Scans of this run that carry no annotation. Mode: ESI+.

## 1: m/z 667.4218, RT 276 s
++++ (>50%): 667.4224
++ (5-20%): 103.0793 117.0912 147.0976 161.1147 177.1149 190.1264 288.1865 297.1984 320.9135 327.3799 395.1621 427.0647 452.2284 473.4664 526.6870 584.8143 588.3003 612.7092 645.8200 665.3853 665.9165

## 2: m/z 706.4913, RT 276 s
++++ (>50%): 706.4991
++ (5-20%): 103.0758 117.0913 127.0746 133.0858 161.1109 220.0860 266.1312 267.1774 303.0851 319.1897 345.2002 373.2291 384.1841 407.9927 465.2644 487.2636 496.8622 517.4658 525.2792 576.0022 587.3513

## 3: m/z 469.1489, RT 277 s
++++ (>50%): 89.0601 103.0760 133.0819 466.2785 469.1471
+++ (20-50%): 182.0889 200.1039 225.1573 254.1492 262.8363 287.0898 301.9604 331.1839 344.1318 368.8798 372.8679 405.1621 411.1078 424.0285 466.9483 467.1432 467.2733

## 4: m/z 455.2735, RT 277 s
++++ (>50%): 455.2713
+++ (20-50%): 103.0748 117.0899
++ (5-20%): 131.1298 133.0851 138.0962 147.1034 158.0872 161.1193 209.1426 221.0718 238.1450 239.1456 243.1238 251.1383 311.1907 331.1636 368.8774 435.2598 452.2698 452.7844 453.2854

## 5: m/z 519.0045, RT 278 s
++++ (>50%): 103.0771 507.5001
+++ (20-50%): 133.0881 393.8188 404.4892 451.4869 498.4957
++ (5-20%): 104.0771 117.0908 147.0998 161.1283 177.1057 190.1198 195.1238 273.1743 325.0680 372.6994 413.2767 454.1766 504.1123 508.5109 516.5018

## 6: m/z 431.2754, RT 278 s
++++ (>50%): 89.0603 103.0763 104.0817 117.0896 147.1037 161.1218 191.1322 364.8533 365.2761
+++ (20-50%): 102.0613 187.1130 224.1260 238.1429 274.1685 276.9973 300.1677 301.1488 310.2160 323.2015 384.1490 398.3173 431.2751

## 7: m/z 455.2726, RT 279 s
++++ (>50%): 455.2728
+++ (20-50%): 103.0750
++ (5-20%): 117.0932 133.0848 145.1325 147.1043 175.1331 179.0318 202.1154 218.0714 223.1513 224.1316 259.1535 275.1717 295.3274 329.1170 334.1870 402.2403 408.9916 423.1789 452.2645 453.2972

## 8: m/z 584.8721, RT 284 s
++++ (>50%): 133.0880 147.1000 584.8715
+++ (20-50%): 75.0684 103.0763 117.0897 161.1160 162.1235 175.1076 180.1049 191.1247 203.0564 205.1447 214.2519 238.1515 281.2349 301.1673 326.6555 377.1580 381.2498 571.5703
++ (5-20%): 177.1133

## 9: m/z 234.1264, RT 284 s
++++ (>50%): 194.9604 206.1114 214.1264 225.1206 232.1246 234.1274
+++ (20-50%): 95.0881 134.0191 176.9545 178.9694 188.9728 190.9717 197.0482 204.0021 215.1169 216.1153 221.1481 222.0073 223.1169 224.0042 224.9303 229.0056

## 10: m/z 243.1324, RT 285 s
++++ (>50%): 234.1270
+++ (20-50%): 214.1139 232.1296 240.0237 243.1359
++ (5-20%): 160.9626 162.9533 176.9661 194.9651 196.1038 203.9963 206.1085 207.0007 212.9780 214.9754 223.1151 224.1809 230.9888 234.2683 236.1239 237.2268 237.9664

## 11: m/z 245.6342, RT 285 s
++++ (>50%): 155.9394 222.0113 232.1214 234.1251 240.0184 243.1341
+++ (20-50%): 162.0394 170.0896 170.9633 196.9830 197.1096 204.0011 205.1052 214.1124 214.9979 216.1090 227.1608 231.0825 234.2536 237.1010 241.1297 244.1282

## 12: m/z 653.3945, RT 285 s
++++ (>50%): 653.3892
+++ (20-50%): 103.0753
++ (5-20%): 133.0872 147.1006 176.9536 177.1113 260.1560 650.3774 650.9186 651.4138
+ (<5%): 175.1299 180.1088 194.9648 197.0002 237.1758 258.0282 265.1559 287.1463 315.0053 352.2526 429.2676 618.5643

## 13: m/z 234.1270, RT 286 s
++++ (>50%): 133.0633 170.0464 193.0610 195.0824 196.1046 201.0647 212.9741 213.0796
+++ (20-50%): 116.0009 147.0355
++ (5-20%): 231.7632 231.7992

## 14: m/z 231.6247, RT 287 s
++++ (>50%): 117.9947 212.0547
+++ (20-50%): 173.0755 199.0647

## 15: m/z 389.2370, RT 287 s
++++ (>50%): 149.0217 202.0997 216.1286 224.1064 310.9148 315.0220 316.8464 371.0930 371.2338 373.2017 387.1291 387.2725 389.2379
+++ (20-50%): 219.0730 291.0867 329.9193 333.3114 341.0465 341.8684 350.9269 370.8828 387.2354

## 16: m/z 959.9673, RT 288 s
++++ (>50%): 959.9704
++ (5-20%): 149.0985 247.1369 273.1823 335.1838 368.1160 410.0985 506.4405 546.0312 546.7222 646.6796 700.3264 732.6429 771.0474 773.6846 807.5844 840.2697 857.4094 864.0222 866.6282 926.6332 958.0062

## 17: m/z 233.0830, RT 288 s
++++ (>50%): 134.0160 233.0798
+++ (20-50%): 119.9908 151.0749 164.9238 183.1185 196.1037 201.0627 213.0692 222.9296 223.0854
++ (5-20%): 183.0821

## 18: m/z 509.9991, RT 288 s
++++ (>50%): 498.4951 507.4929
+++ (20-50%): 89.0606 103.0748 175.9876 185.9512 508.0050
++ (5-20%): 131.1090 151.9538 155.0966 156.0759 192.9453 193.1214 305.0562 409.0046 425.2349 433.5133 465.5440 477.2594 498.6517 499.0089 499.1298

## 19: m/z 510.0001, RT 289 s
++++ (>50%): 498.4943 507.3034 507.4976 508.0068
+++ (20-50%): 164.1042 229.9216 234.9940 404.4871 426.9872 506.8280 507.8256
++ (5-20%): 89.0603 133.0887 191.1413 222.0812 248.9430 262.0815 308.9743 431.4085 453.5123 499.0007 500.4817

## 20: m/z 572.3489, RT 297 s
++++ (>50%): 572.3491
+++ (20-50%): 103.0764 133.0855 147.1041 569.3295
++ (5-20%): 117.0893 177.1468 224.1376 225.0458 342.2177 374.7982 375.0172 410.6738 411.8168 428.2961 428.8361 462.9021 531.2144 563.2088 565.8862 569.8574 570.6398

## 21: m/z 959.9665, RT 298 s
++++ (>50%): 959.9715
++ (5-20%): 93.0690 164.0763 169.1018 187.0752 219.1366 357.1368 462.2063 538.3260 687.7122 756.2252 764.7661 798.4382 825.6671 825.7803 869.6672 884.3576 895.2372 906.5591 932.9565 957.9501 958.0071

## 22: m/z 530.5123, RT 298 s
++++ (>50%): 89.0608 103.0729 161.1145 243.1476 451.4924 498.4948 507.4992
+++ (20-50%): 119.0936 147.0983 185.9494 214.1371 285.1940 307.1396 371.1052 391.1276 391.8170 395.4836 489.3183 499.7791 503.0012 508.0063 528.3143

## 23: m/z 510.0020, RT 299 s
++++ (>50%): 498.5001 507.4942
+++ (20-50%): 177.1150 498.9896 508.0398
++ (5-20%): 185.0950 195.0132 227.0574 235.1538 237.9695 283.1673 307.0959 319.9433 378.9177 404.9919 408.8313 433.9619 451.4879 462.9787 472.1997 477.2930 498.6717

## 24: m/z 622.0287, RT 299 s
++++ (>50%): 622.0287
++ (5-20%): 177.0117 189.0130 230.2393 269.9379 269.9683 311.9436 312.9912 313.2134 330.9584 343.8114 353.9824 356.9518 360.9315 362.9211 393.9717 416.9769 478.0074 540.0253 566.2767 619.3927 619.4139

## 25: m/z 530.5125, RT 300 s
++++ (>50%): 498.4838 507.4902 519.0048
+++ (20-50%): 83.0820 121.0260 222.0878 249.9591 263.1336 367.8924 384.9272 406.8632 409.3296 441.9906 442.4794 498.6559 499.4887 507.9930 510.0053 525.9836 526.4805 528.2969 528.6291

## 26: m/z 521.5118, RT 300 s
++++ (>50%): 507.5051
+++ (20-50%): 189.1176 208.0971 261.1151 315.3075 342.9215 395.4704 433.9390 464.1403 486.3040 498.4860 498.5227 507.9949 511.0119 516.4999
++ (5-20%): 168.1090 181.1227 219.1010 251.0145 308.9362 321.9262 424.4735

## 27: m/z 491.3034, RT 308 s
++++ (>50%): 491.2966
+++ (20-50%): 117.0918 133.0874
++ (5-20%): 103.0752 131.0721 147.1087 159.1067 165.0995 177.1118 191.1308 260.1591 267.1131 306.8542 316.7013 329.1920 389.2206 484.2989 488.2941 488.5852 488.7979 489.2833 489.3163

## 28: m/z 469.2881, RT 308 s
++++ (>50%): 469.2842
++ (5-20%): 103.0771 103.0942 117.0909 133.0851 135.1014 143.1087 147.1019 162.1206 191.1258 194.1169 253.1460 344.1095 361.8745 377.0424 383.1529 393.1562 393.7522 421.2590 431.1968 461.2720 467.2870

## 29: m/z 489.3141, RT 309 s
++++ (>50%): 89.0590 101.0577 147.1029 175.1340
+++ (20-50%): 103.0753 117.0904 134.0942 158.0911 179.1124 184.0648 205.1470 209.1360 231.0627 237.1881 355.9123 402.8545 432.8065 442.8385 481.2851 486.2654 487.2873 487.3327

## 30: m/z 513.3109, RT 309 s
++++ (>50%): 513.3146
+++ (20-50%): 87.0794 103.0746 147.1026 172.1072 238.1475 257.8859 326.7032 330.1658 331.2094 353.6531 395.8456 510.8193
++ (5-20%): 107.0858 133.0806 175.1382 235.1169 248.1221 348.9069 353.2277 454.2668 499.4923

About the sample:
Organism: Homo sapiens
Mass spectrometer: maXis
Sample: extract: ethanol-water 1:1; method: C18 reverse phase, ESI positive, maXis; material: facial skin swab; clinical group: healthy
Title: Shiseido skin samples
Accession: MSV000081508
